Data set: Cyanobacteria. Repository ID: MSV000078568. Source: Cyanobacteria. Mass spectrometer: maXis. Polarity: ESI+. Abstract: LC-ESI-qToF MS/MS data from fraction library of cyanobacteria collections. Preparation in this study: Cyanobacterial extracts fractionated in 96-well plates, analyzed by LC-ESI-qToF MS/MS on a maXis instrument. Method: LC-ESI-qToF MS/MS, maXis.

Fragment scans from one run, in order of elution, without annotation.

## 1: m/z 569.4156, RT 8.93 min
strong (>30%): 161.0168 199.0917 254.1452 261.1333 288.2809 294.9510 328.2878 339.1306 362.9182 364.9317 377.7227 418.3289 432.3345 441.2715 441.5391 456.2776 495.2648 510.5633 521.2884 532.8676 546.6915 567.3097

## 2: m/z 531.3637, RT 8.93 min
strong (>30%): 461.2342 496.3284 507.2716 529.3726
medium (5-30%): 161.0597 184.8840 210.1201 257.1709 290.1590 291.2107 297.2760 309.2721 326.1389 393.2002 396.2166 406.2045 443.1587 453.1843 463.2834 528.6469 529.4273 529.8233

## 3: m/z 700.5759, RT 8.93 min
strong (>30%): 117.0955 141.1620 158.9621 178.1234 236.1432 257.1709 268.0338 273.1761 309.2835 313.2876 313.3214 355.3142 358.3492 384.1970 430.9097 503.3278 516.2351 561.2849 605.3809 675.4394 683.5429 698.9965

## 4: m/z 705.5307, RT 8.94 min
strong (>30%): 701.4792 702.4836 703.4874
medium (5-30%): 701.5605

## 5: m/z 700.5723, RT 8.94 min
strong (>30%): 133.0853 145.1042 147.1150 177.1076 179.1259 226.9521 310.2211 313.2755 357.3312 430.9166 551.7977 605.3807 653.3929 671.4157 671.9170 683.5281 696.9347 697.3740 698.3473 698.4432
medium (5-30%): 431.9126 657.3687

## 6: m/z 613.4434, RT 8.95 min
strong (>30%): 168.1075 181.1289 253.1944 276.1671 309.2864 311.2946 315.1895 331.1856 354.1935 376.1967 422.2327 428.2481 474.3169 491.9422 509.3320 584.1332 584.5451 592.7426 607.5614 610.2698 610.9012 611.4049

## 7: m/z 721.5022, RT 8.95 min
strong (>30%): 150.0571 184.0705 201.0986 210.1114 236.2079 281.1095 309.2759 310.2842 316.8733 320.2259 334.1507 350.2053 395.1873 514.8435 518.7609 576.6723 668.3679 701.7390 704.9264 705.4918 717.4443 717.5232

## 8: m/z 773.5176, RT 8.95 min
strong (>30%): 705.5102 706.5124
medium (5-30%): 188.0686 226.9537 279.1612 287.1198 303.1196 321.1951 403.2382 421.1254 425.1736 483.3387 522.3747 536.2733 604.4460 635.3933 647.4984 672.4484 707.5150 737.4827 737.9466 771.4794

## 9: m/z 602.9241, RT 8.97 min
strong (>30%): 144.0755 179.0941 221.1379 245.1366 262.9213 311.2933 312.2997 324.3412 343.2436 463.7705 570.0498 599.4256 601.3956
medium (5-30%): 155.1032 309.2758 329.2224 330.9323 540.2623 561.1578 568.3644 600.3683 600.5634

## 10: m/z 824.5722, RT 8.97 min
strong (>30%): 184.0691 185.0786 195.0026 198.9767 204.1009 221.0255 226.9547 467.3614 469.0190 474.3756 582.3489 600.3683 628.8999 631.5274 655.4370 708.2009 711.3551 733.1731 777.4093 803.8676 821.5024 822.5577

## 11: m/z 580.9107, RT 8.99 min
strong (>30%): 311.2946 312.2951 572.3791 572.4166
medium (5-30%): 166.0924 259.1340 267.2786 319.1054 330.1762 343.2497 421.7057 424.6611 441.2299 467.2538 547.8414 572.8873 575.3616 577.3763 577.9396 578.3504 578.3642 578.8823

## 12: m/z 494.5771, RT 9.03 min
strong (>30%): 163.0762 177.1078 211.2090 218.0771 226.9484 262.3085 276.1541 288.9190 289.9254 331.2076 347.6817 350.1683 379.1591 381.2996 423.3418 429.2414 433.2289 446.1128 454.3332 457.1454 461.3883 485.2526
